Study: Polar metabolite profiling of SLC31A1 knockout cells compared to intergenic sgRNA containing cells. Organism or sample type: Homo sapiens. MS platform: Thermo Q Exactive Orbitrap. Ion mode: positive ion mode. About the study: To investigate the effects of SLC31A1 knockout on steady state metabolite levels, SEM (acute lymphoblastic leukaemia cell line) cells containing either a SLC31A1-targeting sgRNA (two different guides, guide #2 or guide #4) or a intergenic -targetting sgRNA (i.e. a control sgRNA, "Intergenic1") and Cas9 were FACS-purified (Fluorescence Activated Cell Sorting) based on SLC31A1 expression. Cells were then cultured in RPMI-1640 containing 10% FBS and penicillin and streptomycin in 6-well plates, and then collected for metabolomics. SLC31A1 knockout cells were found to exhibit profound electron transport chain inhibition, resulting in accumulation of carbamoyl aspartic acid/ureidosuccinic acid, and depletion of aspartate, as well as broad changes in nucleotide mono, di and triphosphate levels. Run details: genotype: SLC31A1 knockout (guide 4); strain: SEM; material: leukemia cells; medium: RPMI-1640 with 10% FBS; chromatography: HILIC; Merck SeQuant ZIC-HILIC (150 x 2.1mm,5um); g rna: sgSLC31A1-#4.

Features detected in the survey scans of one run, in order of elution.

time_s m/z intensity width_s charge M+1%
658 347.108 2.6e5 91 - -
659 705.938 1.4e6 30 - -
659 570.998 1.3e6 12 1 23
659 255.061 4.9e5 18 - -
659 164.128 4.5e5 21 - -
659 460.108 3.0e5 45 - -
661 706.367 1.4e6 32 - -
661 188.176 1.1e6 52 - -
661 412.108 1.0e6 18 1 14
661 318.093 8.4e5 12 - -
661 192.050 6.6e5 23 - -
661 363.102 4.4e5 21 - -
661 331.065 3.3e5 30 - -
661 312.128 2.2e5 14 - -
662 173.044 7.1e5 17 - -
662 203.055 6.8e5 47 - -
662 348.070 6.4e5 21 - -
662 823.928 4.0e5 33 - -
662 113.023 3.8e5 16 - -
663 617.696 8.7e5 27 - -
663 428.036 5.9e5 21 - -
663 351.102 5.1e5 29 - -
663 377.071 4.1e5 20 - -
664 265.103 1.8e6 13 1 13
665 95.060 4.6e5 25 - -
665 241.032 3.7e5 17 - -
665 337.123 3.2e5 27 - -
665 431.129 2.6e5 52 - -
666 249.060 2.3e6 12 1 10
666 417.063 3.1e5 22 - -
666 345.092 2.8e5 88 - -
666 306.118 2.2e5 18 - -
668 312.092 1.4e6 16 - -
668 247.093 1.4e6 29 - -
668 231.050 1.4e6 17 - -
668 201.039 1.4e6 17 - -
668 185.044 1.3e6 17 - -
668 155.034 1.0e6 16 - -
668 213.039 8.2e5 14 - -
668 337.171 8.1e5 14 - -
668 351.032 6.6e5 10 - -
668 139.039 3.7e5 25 - -
668 737.992 3.1e5 14 - -
668 127.039 3.0e5 17 - -
669 277.055 2.1e6 13 1 12
669 214.034 1.0e6 14 - -
669 231.061 7.0e5 29 - -
669 167.034 6.5e5 29 - -
669 381.112 5.4e5 16 - -
669 265.055 5.3e5 13 - -
669 398.129 5.1e5 44 - -
669 220.053 4.8e5 15 - -
669 259.045 4.6e5 22 - -
669 153.018 3.7e5 12 - -
669 137.023 3.1e5 23 - -
669 220.045 3.0e5 38 - -
669 518.134 2.9e5 6 - -
669 194.045 2.2e5 29 - -
670 160.060 1.7e6 15 - -
670 282.082 1.7e6 22 - -
670 295.065 1.6e6 13 - -
670 141.018 1.6e6 10 - -
670 211.108 8.1e5 30 - -
670 279.071 7.9e5 16 - -
670 424.108 5.0e5 64 - -
670 584.088 4.8e5 13 - -
670 422.035 4.3e5 10 - -
670 125.023 4.2e5 15 - -
670 416.081 4.2e5 24 - -
670 260.037 4.1e5 9 - -
670 317.048 3.2e5 35 - -
670 195.029 2.9e5 23 - -
670 454.119 2.9e5 80 - -
670 433.108 2.6e5 20 - -
670 444.113 2.5e5 80 - -
670 268.045 2.4e5 72 - -
670 247.045 2.3e5 22 - -
670 235.045 2.2e5 8 - -
671 274.055 1.9e6 13 1 13
671 171.040 1.4e6 9 - -
671 405.009 1.3e6 13 - -
671 305.048 7.7e5 12 - -
671 408.113 7.3e5 58 - -
671 300.092 5.4e5 12 - -
671 204.050 4.7e5 15 - -
671 210.040 4.0e5 38 - -
671 153.029 3.5e5 10 - -
671 462.123 2.4e5 82 - -
672 276.071 1.2e6 73 - -
672 250.056 7.3e5 12 - -
672 360.092 7.1e5 97 - -
672 291.082 6.6e5 20 - -
672 384.113 4.7e5 51 - -
672 402.102 4.5e5 83 - -
672 342.102 4.1e5 39 - -
672 339.102 3.1e5 13 - -
672 326.087 2.5e5 66 - -
673 226.056 2.4e6 14 - -
673 406.097 6.5e5 67 - -
673 328.087 5.3e5 27 - -
